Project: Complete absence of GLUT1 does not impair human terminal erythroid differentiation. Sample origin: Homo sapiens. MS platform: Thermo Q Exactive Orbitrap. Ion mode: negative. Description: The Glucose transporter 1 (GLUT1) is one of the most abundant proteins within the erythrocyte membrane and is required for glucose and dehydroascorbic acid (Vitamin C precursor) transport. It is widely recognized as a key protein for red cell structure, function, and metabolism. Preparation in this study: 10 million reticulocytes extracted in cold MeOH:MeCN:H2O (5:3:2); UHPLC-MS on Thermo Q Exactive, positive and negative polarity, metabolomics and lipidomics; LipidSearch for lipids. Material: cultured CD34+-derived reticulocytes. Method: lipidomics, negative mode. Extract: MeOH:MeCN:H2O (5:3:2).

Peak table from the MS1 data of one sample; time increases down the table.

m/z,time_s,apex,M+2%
194.9051,90,1.7e5,-
140.0705,90,1.4e5,-
165.0657,90,1.1e5,-
130.0398,90,8.4e4,-
157.0345,90,7.9e4,-
159.9745,92,1.7e5,-
242.1758,92,1.7e5,-
161.9126,92,9.0e4,-
263.1652,94,1.2e5,-
333.2066,94,5.0e4,-
381.2278,94,3.4e4,-
179.0817,94,2.6e4,-
167.0703,94,2.6e4,-
180.8586,94,2.5e4,-
202.0976,94,1.9e4,-
218.0059,94,1.1e5,-
426.0221,94,3.6e4,-
409.2227,94,3.0e4,-
183.0766,94,2.4e4,-
875.1446,94,2.2e4,-
179.0551,94,1.9e4,-
337.2024,95,5.2e4,-
307.1915,95,4.8e4,-
195.1132,95,4.6e4,-
549.3061,95,4.5e4,-
236.9916,95,4.1e4,-
155.0815,95,3.8e4,-
793.3793,95,3.7e4,-
154.0498,95,2.4e4,-
174.1125,95,2.1e4,-
191.0816,95,2.0e4,-
147.0552,95,2.0e4,-
311.0887,95,1.9e4,-
505.9882,95,1.9e4,-
235.9782,95,1.2e5,-
323.1863,95,6.2e4,-
299.2222,95,5.9e4,-
373.0451,95,3.7e4,-
199.0968,95,2.6e4,-
306.0763,95,2.4e4,-
215.1648,95,2.3e4,-
239.1397,95,2.3e4,-
213.1125,95,1.8e4,-
136.0391,95,1.6e4,-
241.1808,96,9.5e4,-
223.1335,96,7.2e4,-
257.2115,96,6.7e4,-
307.1553,96,3.7e4,-
162.8924,96,2.8e4,-
222.1245,96,2.6e4,-
205.0863,96,2.3e4,-
288.1813,96,2.2e4,-
128.0340,96,2.2e4,-
201.0297,96,1.8e4,-
162.0479,96,1.7e4,-
271.1915,96,8.9e4,-
144.1100,96,6.7e4,-
347.1009,96,5.7e4,-
348.0981,96,4.9e4,-
207.1131,96,4.3e4,-
219.0068,96,2.3e4,-
154.0973,96,2.0e4,-
175.9615,96,2.0e4,-
213.1236,96,1.6e4,-
197.0811,96,1.6e4,-
594.1228,96,1.5e4,-
237.9498,96,1.4e4,-
180.9227,96,4.0e4,-
220.9955,96,4.0e4,-
156.9898,96,3.9e4,-
159.9382,96,2.8e4,-
141.0545,96,2.8e4,-
277.2534,96,2.6e4,-
264.9518,96,2.1e4,-
168.9883,96,2.0e4,-
141.0524,96,1.6e4,-
231.1811,96,1.5e4,-
166.0394,96,1.3e4,-
513.3066,97,1.0e5,-
317.9766,97,4.7e4,-
160.9344,97,3.8e4,-
177.0911,97,2.1e4,-
223.0194,97,2.0e4,-
276.0632,97,2.0e4,-
238.9130,97,1.8e4,-
149.0596,97,1.8e4,-
188.0820,97,1.8e4,-
160.8916,97,1.8e4,-
471.2599,97,1.7e4,-
211.1082,97,9.0e4,-
197.1287,97,4.0e4,-
125.0707,97,3.8e4,-
172.0970,97,3.5e4,-
469.2801,97,3.4e4,-
217.1086,97,2.5e4,-
456.1416,97,2.5e4,-
132.0554,97,2.5e4,-
187.0091,97,2.2e4,-
152.0817,97,2.1e4,-
257.1511,97,2.0e4,-
208.1085,97,2.0e4,-
207.1018,97,1.9e4,-
242.1833,97,1.7e4,-
345.2070,98,1.8e5,-
418.9734,98,1.5e5,-
319.1909,98,1.5e5,-
438.2132,98,1.3e5,-
191.9831,98,1.1e5,-
462.9631,98,7.3e4,-
176.0820,98,3.2e4,-
447.1346,98,2.3e4,-
177.1024,98,2.2e4,-
453.1678,98,2.1e4,-
217.0080,98,1.8e4,-
146.8622,98,1.7e4,-
173.0810,98,1.7e4,-
203.9991,98,1.4e4,-
375.2174,98,1.5e5,-
392.9767,98,7.8e4,-
283.1541,98,7.0e4,-
243.1965,98,6.0e4,-
585.3429,98,5.5e4,-
393.1213,98,2.4e4,-
876.1448,98,2.3e4,-
262.1559,98,1.8e4,-
394.1190,98,1.8e4,-
279.1603,99,6.1e4,-
195.1383,99,5.1e4,-
228.9789,99,3.3e4,-
211.1446,99,3.2e4,-
156.1018,99,2.9e4,-
277.2407,99,2.8e4,-
421.1888,99,2.6e4,-
475.1245,99,2.5e4,-
382.1695,99,2.2e4,-
135.0552,99,2.1e4,-
181.0860,99,2.0e4,-
283.1911,99,1.8e4,-
167.0897,99,1.7e4,-
381.2282,99,8.2e4,-
277.2325,99,6.8e4,-
240.9685,99,3.8e4,-
285.2070,99,3.0e4,-
341.1793,99,1.8e4,-
367.2123,100,6.8e4,-
276.1978,100,4.4e4,-
451.3066,100,4.4e4,-
142.0191,100,4.1e4,-
190.9852,100,4.0e4,-
212.1035,100,3.5e4,-
211.9187,100,2.4e4,-
192.8554,100,2.1e4,-
227.1280,100,2.0e4,-
158.9381,100,9.4e4,-
225.1493,100,4.4e4,-
221.1290,100,4.0e4,-
210.1243,100,2.1e4,-
215.1285,100,1.9e4,-
159.8927,100,1.7e4,-
157.0606,100,1.5e4,-
473.2179,101,1.5e5,-
181.1588,101,2.0e4,-
276.7051,101,4.7e4,-
373.0452,101,4.0e4,-
235.1337,101,4.0e4,-
197.0925,101,3.8e4,-
204.1136,101,3.5e4,-
299.0258,101,2.9e4,-
224.1403,101,2.8e4,-
146.0236,101,2.0e4,-
219.1132,101,1.7e4,-
158.9780,101,1.4e4,-
335.2227,102,1.6e5,-
555.2263,102,1.3e5,-
153.1022,102,1.1e5,-
249.1858,102,8.9e4,-
149.0709,102,8.7e4,-
150.0661,102,8.4e4,-
183.1130,102,7.9e4,-
487.2544,102,7.2e4,-
283.1664,102,6.2e4,-
157.0972,102,6.2e4,-
167.0816,102,6.1e4,-
190.0979,102,5.5e4,-
237.1131,102,5.3e4,-
139.0864,102,5.2e4,-
163.0866,102,5.2e4,-
421.2398,102,4.8e4,-
236.1401,102,4.1e4,-
182.9204,102,3.6e4,-
198.1128,102,3.5e4,-
192.1138,102,3.5e4,-
203.0288,102,3.5e4,-
153.0658,102,3.5e4,-
490.2298,102,3.4e4,-
183.0766,102,3.4e4,-
165.1022,102,3.3e4,-
126.0547,102,3.1e4,-
131.0700,102,3.0e4,-
267.1710,102,2.8e4,-
